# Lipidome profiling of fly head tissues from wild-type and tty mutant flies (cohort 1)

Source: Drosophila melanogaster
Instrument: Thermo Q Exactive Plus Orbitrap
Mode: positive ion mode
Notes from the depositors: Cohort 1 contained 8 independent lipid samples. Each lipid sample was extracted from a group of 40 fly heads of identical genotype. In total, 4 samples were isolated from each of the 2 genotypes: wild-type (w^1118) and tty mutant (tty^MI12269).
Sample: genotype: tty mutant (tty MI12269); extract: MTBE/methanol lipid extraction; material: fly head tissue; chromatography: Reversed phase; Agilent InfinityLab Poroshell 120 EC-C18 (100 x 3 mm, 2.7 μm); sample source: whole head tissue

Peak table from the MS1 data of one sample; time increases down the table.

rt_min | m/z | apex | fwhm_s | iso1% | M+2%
14.08 | 586.541 | 8.8e4 | 4 | - | -
14.09 | 665.461 | 5.3e5 | 11 | - | -
14.09 | 847.690 | 3.2e5 | 6 | - | -
14.09 | 833.674 | 2.1e5 | 7 | - | -
14.09 | 792.628 | 1.0e5 | 10 | - | -
14.09 | 482.493 | 7.2e4 | 4 | - | -
14.09 | 650.005 | 6.9e4 | 7 | - | -
14.09 | 670.504 | 6.4e4 | 5 | - | -
14.09 | 393.409 | 5.6e4 | 5 | - | -
14.10 | 399.251 | 2.8e5 | 48 | - | -
14.10 | 754.561 | 2.4e5 | 11 | - | -
14.10 | 743.576 | 2.3e5 | 9 | - | -
14.10 | 693.563 | 1.8e5 | 10 | - | -
14.10 | 750.580 | 1.5e5 | 10 | - | -
14.10 | 588.532 | 1.4e5 | 10 | - | -
14.10 | 590.548 | 1.2e5 | 4 | - | -
14.10 | 515.559 | 1.1e5 | 11 | - | -
14.10 | 576.557 | 1.0e5 | 5 | - | -
14.10 | 611.534 | 9.8e4 | 7 | - | -
14.10 | 700.572 | 9.5e4 | 7 | - | -
14.10 | 528.535 | 8.7e4 | 5 | - | -
14.11 | 541.483 | 1.9e5 | 11 | - | -
14.11 | 496.509 | 1.1e5 | 9 | - | -
14.11 | 803.663 | 1.1e5 | 5 | - | -
14.11 | 617.514 | 1.1e5 | 5 | - | -
14.12 | 625.236 | 3.3e5 | 11 | - | -
14.12 | 708.512 | 2.7e5 | 8 | - | -
14.12 | 626.233 | 2.3e5 | 11 | - | -
14.12 | 589.529 | 2.1e5 | 7 | 48 | -
14.12 | 848.692 | 1.5e5 | 11 | - | -
14.12 | 579.535 | 1.2e5 | 9 | - | -
14.12 | 451.451 | 7.2e4 | 15 | - | -
14.13 | 590.559 | 5.3e5 | 10 | 25 | -
14.13 | 605.550 | 4.1e5 | 10 | 48 | -
14.13 | 769.555 | 3.2e5 | 12 | - | -
14.13 | 560.516 | 2.9e5 | 7 | - | -
14.13 | 653.656 | 2.3e5 | 9 | 52 | -
14.13 | 605.535 | 2.1e5 | 8 | - | -
14.13 | 606.537 | 1.4e5 | 5 | - | -
14.13 | 465.467 | 9.0e4 | 12 | - | -
14.13 | 561.543 | 6.9e4 | 4 | - | -
14.13 | 551.632 | 6.6e4 | 6 | - | -
14.13 | 434.882 | 5.7e4 | 10 | - | -
14.14 | 589.538 | 4.9e5 | 3 | - | -
14.14 | 692.559 | 3.7e5 | 11 | - | -
14.14 | 739.572 | 1.8e5 | 11 | - | -
14.14 | 731.202 | 1.5e5 | 10 | 53 | -
14.14 | 622.504 | 1.3e5 | 7 | - | -
14.14 | 563.465 | 1.2e5 | 5 | - | -
14.14 | 729.940 | 1.1e5 | 7 | - | -
14.14 | 621.974 | 1.0e5 | 10 | - | -
14.14 | 479.482 | 8.1e4 | 11 | - | -
14.14 | 554.478 | 6.4e4 | 13 | - | -
14.14 | 352.306 | 6.3e4 | 7 | - | -
14.15 | 560.540 | 1.3e5 | 13 | - | -
14.15 | 817.641 | 9.0e4 | 3 | - | -
14.15 | 496.444 | 5.5e4 | 4 | - | -
14.15 | 331.284 | 5.3e4 | 4 | - | -
14.16 | 667.671 | 2.3e5 | 5 | - | -
14.17 | 569.505 | 1.0e5 | 14 | - | -
14.19 | 762.565 | 1.5e5 | 4 | - | -
14.19 | 743.605 | 1.3e5 | 13 | - | -
14.19 | 668.674 | 1.2e5 | 10 | - | -
14.19 | 382.316 | 5.4e4 | 7 | - | -
14.19 | 380.255 | 5.3e4 | 6 | - | -
14.20 | 707.543 | 1.3e5 | 5 | - | -
14.20 | 639.497 | 9.5e4 | 9 | - | -
14.20 | 400.254 | 7.3e4 | 18 | - | -
14.20 | 538.539 | 6.1e4 | 5 | - | -
14.21 | 547.336 | 5.0e5 | 5 | - | -
14.21 | 314.277 | 3.3e5 | 15 | - | -
14.21 | 392.288 | 3.0e5 | 70 | - | -
14.21 | 802.631 | 2.3e5 | 9 | 74 | -
14.21 | 736.576 | 2.2e5 | 3 | - | -
14.21 | 429.258 | 1.7e5 | 11 | - | -
14.21 | 428.891 | 1.6e5 | 2 | - | -
14.21 | 834.678 | 1.3e5 | 12 | - | -
14.21 | 510.525 | 9.2e4 | 7 | - | -
14.21 | 614.563 | 9.1e4 | 4 | - | -
14.21 | 550.217 | 7.9e4 | 12 | - | -
14.21 | 603.519 | 7.7e4 | 8 | - | -
14.21 | 748.620 | 3.2e5 | 8 | - | -
14.21 | 654.603 | 2.6e5 | 14 | 57 | -
14.21 | 592.567 | 2.2e5 | 9 | 58 | -
14.21 | 440.483 | 1.6e5 | 6 | - | -
14.21 | 605.454 | 1.6e5 | 9 | - | -
14.21 | 605.525 | 1.5e5 | 5 | - | -
14.21 | 579.498 | 1.3e5 | 9 | - | -
14.21 | 1155.971 | 1.2e5 | 5 | 68 | -
14.21 | 590.538 | 1.2e5 | 13 | - | -
14.21 | 318.191 | 1.1e5 | 11 | - | -
14.21 | 441.486 | 8.4e4 | 3 | - | -
14.21 | 587.520 | 7.8e4 | 3 | - | -
14.21 | 803.663 | 7.6e4 | 6 | - | -
14.21 | 528.535 | 7.2e4 | 3 | - | -
14.21 | 642.567 | 6.1e4 | 12 | - | -
14.22 | 705.526 | 8.9e4 | 17 | - | -
14.22 | 356.279 | 7.3e4 | 9 | - | -
14.22 | 534.885 | 6.4e4 | 3 | - | -
14.24 | 569.570 | 4.0e5 | 12 | 24 | -
14.24 | 548.339 | 2.5e5 | 10 | - | -
14.24 | 537.488 | 1.8e5 | 12 | - | -
14.24 | 612.592 | 1.2e5 | 6 | 51 | -
14.24 | 628.531 | 7.3e4 | 6 | - | -
14.25 | 599.508 | 5.6e5 | 8 | 21 | -
14.25 | 668.618 | 1.8e5 | 10 | - | -
14.25 | 749.624 | 1.6e5 | 11 | - | -
14.25 | 631.469 | 1.3e5 | 9 | - | -
14.25 | 794.567 | 1.2e5 | 7 | - | -
14.25 | 786.527 | 9.7e4 | 4 | - | -
14.25 | 857.709 | 9.2e4 | 5 | - | -
14.25 | 557.399 | 8.3e4 | 8 | - | -
14.25 | 604.539 | 8.3e4 | 3 | - | -
14.25 | 817.642 | 8.0e4 | 3 | - | -
14.25 | 1182.990 | 8.0e4 | 6 | - | -
14.25 | 606.458 | 7.3e4 | 5 | - | -
14.25 | 652.587 | 5.8e4 | 5 | - | -
14.26 | 567.573 | 9.4e4 | 9 | - | -
14.27 | 708.581 | 4.6e5 | 11 | 22 | -
14.27 | 593.514 | 4.5e5 | 11 | 47 | -
14.27 | 623.544 | 2.7e5 | 12 | - | -
14.27 | 327.289 | 1.9e5 | 17 | - | -
14.27 | 586.505 | 1.8e5 | 11 | - | -
14.27 | 714.588 | 1.4e5 | 11 | - | -
14.27 | 425.362 | 1.2e5 | 14 | - | -
14.27 | 378.324 | 1.2e5 | 11 | - | -
14.27 | 563.559 | 8.3e4 | 10 | - | -
14.27 | 808.582 | 7.5e4 | 7 | - | -
14.27 | 565.556 | 6.3e4 | 5 | - | -
14.27 | 668.583 | 6.3e4 | 3 | - | -
14.27 | 654.547 | 5.9e4 | 7 | - | -
14.27 | 313.265 | 5.7e4 | 6 | - | -
14.29 | 377.320 | 2.8e5 | 11 | - | -
14.29 | 479.482 | 7.4e4 | 14 | - | -
14.30 | 701.252 | 2.6e5 | 10 | - | -
14.30 | 688.491 | 9.4e4 | 18 | - | -
14.30 | 666.604 | 7.7e4 | 11 | - | -
14.30 | 538.491 | 7.2e4 | 9 | - | -
14.32 | 829.654 | 7.8e4 | 8 | - | -
14.32 | 843.695 | 7.7e4 | 8 | - | -
14.32 | 791.562 | 7.1e4 | 6 | - | -
14.32 | 694.598 | 6.0e4 | 9 | - | -
14.33 | 622.540 | 5.5e5 | 15 | - | -
14.33 | 574.556 | 4.1e5 | 9 | 48 | -
14.33 | 444.478 | 3.3e5 | 9 | 44 | -
14.33 | 576.507 | 3.2e5 | 10 | - | -
14.33 | 388.342 | 1.9e5 | 8 | - | -
14.33 | 819.696 | 1.9e5 | 7 | 77 | -
14.33 | 780.635 | 1.4e5 | 7 | - | -
14.33 | 325.274 | 1.3e5 | 17 | - | -
14.33 | 694.635 | 1.1e5 | 5 | - | -
14.33 | 652.551 | 1.1e5 | 8 | - | -
14.33 | 421.440 | 9.6e4 | 23 | - | -
14.33 | 691.564 | 9.5e4 | 7 | - | -
14.33 | 399.178 | 6.1e4 | 2 | - | -
14.33 | 547.528 | 5.8e4 | 5 | - | -
14.33 | 699.596 | 5.7e4 | 10 | - | -
14.34 | 745.621 | 4.6e5 | 11 | 57 | -
14.34 | 337.274 | 3.9e5 | 9 | - | -
14.34 | 563.504 | 3.4e5 | 11 | 50 | -
14.34 | 774.638 | 2.5e5 | 6 | 50 | -
14.34 | 591.571 | 2.5e5 | 11 | 42 | -
14.34 | 603.496 | 2.0e5 | 9 | 45 | -
14.34 | 562.556 | 1.8e5 | 11 | - | -
14.34 | 604.578 | 1.3e5 | 6 | - | -
14.34 | 361.184 | 6.8e4 | 15 | - | -
14.34 | 669.622 | 6.5e4 | 12 | - | -
14.34 | 539.523 | 5.1e4 | 5 | - | -
14.34 | 638.572 | 5.0e5 | 11 | 50 | -
14.34 | 745.592 | 4.6e5 | 6 | - | -
14.34 | 778.572 | 2.8e5 | 7 | - | -
14.34 | 833.711 | 2.4e5 | 8 | - | -
14.34 | 680.619 | 1.8e5 | 7 | 55 | -
14.34 | 630.409 | 1.4e5 | 10 | - | -
14.34 | 798.600 | 1.3e5 | 11 | - | -
14.34 | 666.687 | 1.2e5 | 11 | 53 | -
14.34 | 665.591 | 1.0e5 | 11 | - | -
14.34 | 633.616 | 9.2e4 | 5 | - | -
14.34 | 688.548 | 7.1e4 | 8 | - | -
14.34 | 507.424 | 7.1e4 | 4 | - | -
14.34 | 707.543 | 6.5e4 | 5 | - | -
14.34 | 668.583 | 6.2e4 | 6 | - | -
14.34 | 393.297 | 5.7e4 | 5 | - | -
14.34 | 316.321 | 5.5e4 | 6 | - | -
14.34 | 648.557 | 5.5e4 | 4 | - | -
14.35 | 570.547 | 1.4e5 | 6 | - | -
14.36 | 652.672 | 1.2e5 | 10 | - | -
14.36 | 591.557 | 6.8e4 | 3 | - | -
14.36 | 726.544 | 5.3e4 | 7 | - | -
14.36 | 461.367 | 5.2e4 | 7 | - | -
14.37 | 641.511 | 3.1e5 | 10 | 43 | -
14.37 | 581.514 | 1.8e5 | 8 | - | -
14.37 | 619.530 | 1.6e5 | 7 | - | -
14.37 | 779.575 | 1.4e5 | 10 | - | -
14.37 | 698.593 | 1.3e5 | 9 | - | -
14.37 | 780.553 | 1.2e5 | 16 | - | -
14.37 | 344.157 | 1.1e5 | 80 | - | -
14.37 | 582.583 | 9.8e4 | 11 | 53 | -
14.37 | 588.557 | 9.7e4 | 5 | - | -
14.37 | 338.277 | 9.1e4 | 13 | - | -
14.37 | 702.252 | 8.3e4 | 11 | - | -
14.37 | 602.524 | 8.0e4 | 13 | - | -
14.37 | 753.643 | 6.7e4 | 6 | - | -
14.37 | 744.634 | 6.0e4 | 7 | - | -
14.37 | 528.499 | 5.2e4 | 5 | - | -
14.38 | 790.632 | 5.2e5 | 11 | 50 | 19
14.38 | 612.521 | 5.1e5 | 9 | 36 | -
14.38 | 372.319 | 3.1e5 | 66 | - | -
14.38 | 664.587 | 2.8e5 | 9 | - | -
14.38 | 607.591 | 1.8e5 | 6 | - | -
14.38 | 712.609 | 1.6e5 | 13 | - | -
14.38 | 742.619 | 1.5e5 | 20 | - | -
14.38 | 828.650 | 1.5e5 | 8 | - | -
14.38 | 834.714 | 1.3e5 | 6 | - | -
14.38 | 601.550 | 1.1e5 | 10 | - | -
14.38 | 806.650 | 1.0e5 | 13 | - | -
14.38 | 346.333 | 9.1e4 | 10 | - | -
14.38 | 363.228 | 8.8e4 | 26 | - | -
14.38 | 796.583 | 8.5e4 | 8 | - | -
14.38 | 781.639 | 7.2e4 | 14 | - | -
14.38 | 700.572 | 6.5e4 | 9 | - | -
14.39 | 727.628 | 5.1e4 | 4 | - | -
14.40 | 957.580 | 1.1e5 | 9 | - | -
14.40 | 436.342 | 9.6e4 | 46 | - | -
14.40 | 966.788 | 9.3e4 | 9 | - | -
14.40 | 820.665 | 7.9e4 | 27 | - | -
14.40 | 427.378 | 7.5e4 | 58 | - | -
14.40 | 706.635 | 7.2e4 | 8 | - | -
14.42 | 626.562 | 1.1e5 | 8 | - | -
14.42 | 591.546 | 8.7e4 | 17 | - | -
14.42 | 521.529 | 7.5e4 | 33 | - | -
14.42 | 858.667 | 5.3e4 | 6 | - | -
14.43 | 816.648 | 4.2e5 | 10 | 57 | 19
14.43 | 698.535 | 3.7e5 | 9 | 49 | -
14.43 | 596.588 | 3.2e5 | 8 | 21 | -
14.43 | 629.512 | 1.0e5 | 12 | - | -
14.43 | 464.374 | 8.4e4 | 43 | - | -
14.43 | 395.331 | 7.3e4 | 6 | - | -
14.43 | 444.405 | 6.7e4 | 12 | - | -
14.43 | 652.542 | 6.6e4 | 5 | - | -
14.43 | 306.264 | 5.9e4 | 3 | - | -
14.43 | 376.342 | 5.5e4 | 4 | - | -
14.44 | 407.425 | 6.6e4 | 29 | - | -
14.45 | 343.154 | 4.7e5 | 80 | - | -
14.45 | 738.624 | 2.5e5 | 15 | 51 | -
14.45 | 420.319 | 2.3e5 | 64 | - | -
14.45 | 339.345 | 2.0e5 | 67 | - | -
14.45 | 332.149 | 1.8e5 | 65 | - | -
14.45 | 859.726 | 1.6e5 | 9 | 61 | -
14.45 | 724.609 | 1.5e5 | 10 | - | -
14.45 | 956.577 | 1.2e5 | 9 | - | -
14.45 | 639.564 | 1.1e5 | 4 | - | -
14.45 | 416.374 | 1.0e5 | 43 | - | -
14.45 | 591.496 | 1.0e5 | 7 | - | -
14.45 | 846.714 | 9.1e4 | 10 | - | -
14.45 | 743.622 | 8.5e4 | 10 | - | -
14.45 | 538.520 | 8.2e4 | 13 | - | -
14.45 | 393.409 | 7.2e4 | 22 | - | -
14.45 | 528.572 | 7.1e4 | 8 | - | -
14.45 | 626.233 | 5.0e4 | 7 | - | -
14.46 | 551.504 | 5.1e5 | 7 | 34 | -
14.46 | 720.544 | 4.0e5 | 13 | - | -
14.46 | 556.603 | 2.8e5 | 9 | 42 | -
14.46 | 720.590 | 1.9e5 | 10 | 39 | -
14.46 | 764.639 | 1.9e5 | 23 | 66 | -
14.46 | 542.587 | 1.6e5 | 7 | - | -
14.46 | 800.653 | 1.5e5 | 7 | 46 | -
14.46 | 747.608 | 1.4e5 | 8 | - | -
14.46 | 616.565 | 1.3e5 | 7 | - | -
14.46 | 695.702 | 1.3e5 | 8 | - | -
14.46 | 768.634 | 1.3e5 | 9 | 53 | -
14.46 | 388.212 | 1.3e5 | 47 | - | -
14.46 | 728.603 | 1.2e5 | 13 | - | -
14.46 | 617.587 | 1.2e5 | 9 | 61 | -
14.46 | 637.624 | 1.2e5 | 7 | - | -
14.46 | 789.546 | 1.2e5 | 5 | - | -
14.46 | 569.514 | 1.2e5 | 8 | - | -
14.46 | 670.598 | 1.1e5 | 11 | - | -
14.46 | 384.207 | 1.0e5 | 16 | - | -
14.46 | 435.456 | 9.7e4 | 8 | - | -
14.46 | 322.186 | 9.3e4 | 8 | - | -
14.46 | 434.882 | 8.1e4 | 56 | - | -
14.46 | 870.661 | 7.8e4 | 8 | - | -
14.46 | 860.271 | 7.0e4 | 8 | - | -
14.46 | 662.533 | 6.9e4 | 5 | - | -
14.46 | 694.585 | 6.8e4 | 4 | - | -
14.46 | 967.792 | 6.4e4 | 9 | - | -
14.46 | 447.915 | 6.4e4 | 51 | - | -
14.46 | 510.525 | 5.5e4 | 4 | - | -
14.46 | 366.264 | 5.4e4 | 4 | - | -
14.47 | 682.690 | 7.8e4 | 7 | - | -
14.47 | 514.483 | 5.6e4 | 9 | - | -
14.47 | 597.537 | 9.4e4 | 7 | - | -
14.47 | 570.583 | 8.9e4 | 13 | - | -
14.47 | 700.608 | 6.8e4 | 6 | - | -
14.47 | 353.175 | 6.1e4 | 9 | - | -
14.47 | 707.597 | 5.6e4 | 7 | - | -
14.47 | 450.431 | 5.3e4 | 9 | - | -
14.47 | 628.551 | 5.1e4 | 5 | - | -
14.48 | 600.520 | 5.2e5 | 9 | 48 | -
14.48 | 773.274 | 3.2e5 | 9 | - | -
14.48 | 757.638 | 2.9e5 | 10 | - | -
14.48 | 775.271 | 1.2e5 | 9 | - | -
14.48 | 493.498 | 1.2e5 | 8 | - | -
14.48 | 425.341 | 9.7e4 | 10 | - | -
14.48 | 617.567 | 9.4e4 | 5 | - | -
14.48 | 589.521 | 8.4e4 | 23 | - | -
14.48 | 670.562 | 7.3e4 | 10 | - | -
14.48 | 686.535 | 7.2e4 | 7 | - | -
14.48 | 337.105 | 6.4e4 | 7 | - | -
14.48 | 876.801 | 5.9e4 | 2 | - | -
14.48 | 724.552 | 5.2e4 | 3 | - | -
14.49 | 794.651 | 9.7e4 | 8 | - | -
14.49 | 992.804 | 9.1e4 | 9 | 61 | -
14.49 | 762.618 | 8.0e4 | 8 | - | -
14.49 | 399.347 | 7.2e4 | 58 | - | -
14.49 | 634.489 | 6.1e4 | 5 | - | -
14.49 | 676.551 | 5.5e4 | 8 | - | -
14.49 | 379.336 | 5.3e4 | 7 | - | -
14.51 | 730.541 | 3.0e5 | 12 | 50 | -
14.51 | 524.540 | 7.8e4 | 21 | - | -
14.51 | 507.514 | 7.7e4 | 15 | - | -
14.51 | 745.593 | 7.6e4 | 5 | - | -
14.51 | 922.771 | 6.9e4 | 6 | - | -
14.52 | 772.273 | 5.6e5 | 9 | - | -
14.52 | 406.280 | 5.0e5 | 49 | 25 | -
14.52 | 596.598 | 4.6e5 | 10 | 50 | -
14.52 | 383.204 | 4.5e5 | 50 | - | -
14.52 | 600.557 | 4.3e5 | 11 | 38 | -
14.52 | 682.634 | 3.8e5 | 10 | 47 | -
14.52 | 379.252 | 3.7e5 | 67 | - | -
14.52 | 800.616 | 3.7e5 | 8 | 45 | -
14.52 | 638.536 | 3.5e5 | 10 | 52 | -
14.52 | 726.625 | 3.3e5 | 12 | 45 | -
14.52 | 696.614 | 2.5e5 | 10 | 56 | -
14.52 | 360.181 | 2.3e5 | 70 | - | -
14.52 | 774.271 | 2.3e5 | 9 | - | -
14.52 | 696.650 | 2.0e5 | 12 | 53 | -
14.52 | 784.622 | 1.8e5 | 12 | 60 | -
14.52 | 668.619 | 1.8e5 | 6 | 45 | -
14.52 | 770.650 | 1.7e5 | 22 | 66 | -
14.52 | 655.570 | 1.7e5 | 7 | - | -
14.52 | 681.686 | 1.6e5 | 9 | - | -
14.52 | 710.630 | 1.6e5 | 3 | - | -
14.52 | 750.624 | 1.5e5 | 8 | 61 | -
14.52 | 790.655 | 1.4e5 | 7 | 51 | -
14.52 | 327.008 | 1.4e5 | 60 | - | -
14.52 | 552.572 | 1.2e5 | 13 | - | -
14.52 | 842.663 | 1.2e5 | 11 | 63 | -
14.52 | 788.894 | 1.1e5 | 8 | 60 | -
14.52 | 845.711 | 1.1e5 | 12 | - | -
14.52 | 479.392 | 8.9e4 | 8 | - | -
14.52 | 607.530 | 8.9e4 | 12 | - | -
14.52 | 696.578 | 8.9e4 | 9 | - | -
14.52 | 968.804 | 8.1e4 | 12 | - | -
14.52 | 535.545 | 7.6e4 | 29 | - | -
14.52 | 684.614 | 6.5e4 | 16 | - | -
14.52 | 682.599 | 6.3e4 | 13 | - | -
14.52 | 521.457 | 5.9e4 | 29 | - | -
14.52 | 564.989 | 5.7e4 | 19 | - | -
14.53 | 747.638 | 1.7e5 | 10 | - | -
14.53 | 631.491 | 1.1e5 | 11 | 59 | 96
14.53 | 796.612 | 8.5e4 | 6 | - | -
14.53 | 850.714 | 8.0e4 | 33 | - | -
14.53 | 656.562 | 8.0e4 | 7 | - | -
14.53 | 355.284 | 5.2e4 | 7 | - | -
14.56 | 538.556 | 1.2e5 | 13 | - | -
14.56 | 565.519 | 7.5e4 | 15 | - | -
14.57 | 784.656 | 6.5e4 | 7 | - | -
14.57 | 969.807 | 5.9e4 | 10 | - | -
14.57 | 622.550 | 5.3e4 | 6 | - | -
14.57 | 366.264 | 5.2e4 | 3 | - | -
14.58 | 643.527 | 1.8e5 | 11 | 46 | -
14.59 | 337.105 | 5.0e4 | 6 | - | -
14.59 | 608.598 | 8.1e4 | 7 | - | -
14.60 | 640.578 | 4.7e5 | 9 | - | -
14.60 | 621.545 | 1.2e5 | 11 | - | -
14.60 | 432.332 | 1.0e5 | 75 | - | -
14.60 | 651.575 | 8.9e4 | 12 | - | -
14.60 | 631.527 | 7.7e4 | 9 | - | -
14.60 | 353.175 | 5.3e4 | 11 | - | -
14.61 | 722.594 | 6.9e4 | 16 | - | -
14.61 | 596.524 | 5.5e4 | 5 | - | -
14.61 | 306.264 | 5.1e4 | 33 | - | -
14.62 | 533.321 | 1.4e5 | 10 | - | -
14.62 | 776.640 | 6.6e4 | 7 | - | -
14.63 | 593.598 | 4.9e5 | 10 | 45 | -
14.63 | 651.399 | 4.3e5 | 10 | 54 | -
14.63 | 614.536 | 3.6e5 | 11 | 43 | -
14.63 | 753.643 | 2.9e5 | 11 | - | -
14.63 | 808.666 | 2.9e5 | 11 | 41 | -
14.63 | 666.603 | 2.4e5 | 12 | 58 | -
14.63 | 603.535 | 2.3e5 | 11 | 48 | -
14.63 | 547.473 | 2.0e5 | 23 | - | -
14.63 | 650.572 | 1.7e5 | 12 | - | -
14.63 | 520.509 | 1.7e5 | 8 | 31 | -
14.63 | 664.551 | 1.7e5 | 13 | - | -
14.63 | 591.535 | 1.6e5 | 9 | 42 | -
14.63 | 694.719 | 1.4e5 | 9 | - | -
14.63 | 722.630 | 1.3e5 | 7 | - | -
